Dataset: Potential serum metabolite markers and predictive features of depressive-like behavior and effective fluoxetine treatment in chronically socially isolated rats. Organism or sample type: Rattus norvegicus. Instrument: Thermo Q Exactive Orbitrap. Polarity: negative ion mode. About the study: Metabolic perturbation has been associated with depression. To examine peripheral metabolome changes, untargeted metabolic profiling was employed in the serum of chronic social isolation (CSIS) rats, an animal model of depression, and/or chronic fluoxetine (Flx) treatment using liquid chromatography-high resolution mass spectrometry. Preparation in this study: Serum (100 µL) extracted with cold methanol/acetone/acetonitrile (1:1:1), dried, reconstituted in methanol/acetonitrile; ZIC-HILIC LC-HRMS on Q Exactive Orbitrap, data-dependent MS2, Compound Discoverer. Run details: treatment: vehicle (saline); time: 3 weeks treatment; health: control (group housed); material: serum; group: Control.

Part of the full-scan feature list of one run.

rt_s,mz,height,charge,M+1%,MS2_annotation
101,343.0855,3.1e6,-,-,
101,204.0670,1.7e6,-,-,
105,133.0519,8.2e6,1,6,
105,293.0488,5.4e6,-,-,
108,218.1039,2.6e7,-,-,
108,254.0802,1.0e6,-,-,
111,129.0206,1.9e6,-,-,
111,333.0074,9.1e5,-,-,C15H9O7S-
111,188.0936,7.1e5,-,-,
114,321.0436,2.7e6,1,18,
114,61.9883,1.6e6,-,-,
114,161.0465,5.9e5,-,-,
118,287.0884,1.6e6,-,-,
121,117.0245,6.2e5,-,-,
124,89.0250,2.0e8,-,-,
124,117.0207,9.4e7,-,-,
124,235.0461,2.2e6,1,9,
124,119.0247,7.7e5,-,-,
131,73.0296,1.3e7,-,-,
131,75.0089,1.1e6,1,2,
134,90.0284,3.0e6,-,-,
134,116.0367,1.6e6,-,-,
134,129.0571,8.3e5,-,-,
137,211.0288,6.5e6,1,6,
137,178.8813,6.0e5,-,-,
141,298.9786,3.5e6,-,-,
141,161.0466,2.2e6,1,6,C6H9O5-
141,242.9969,2.1e6,-,-,C9H7O6S-
144,222.0810,6.8e6,1,7,
144,181.0516,6.4e6,1,9,
144,217.0529,6.6e5,-,-,
144,135.0464,6.4e5,-,-,
147,61.9882,9.3e5,-,-,
147,217.0180,7.3e5,1,10,
151,188.0032,4.2e6,1,6,
154,87.0094,7.2e6,1,4,
154,160.0626,1.4e6,1,7,
157,607.4217,2.8e6,1,35,
157,233.0128,1.3e6,1,9,
161,273.0728,1.3e6,-,-,
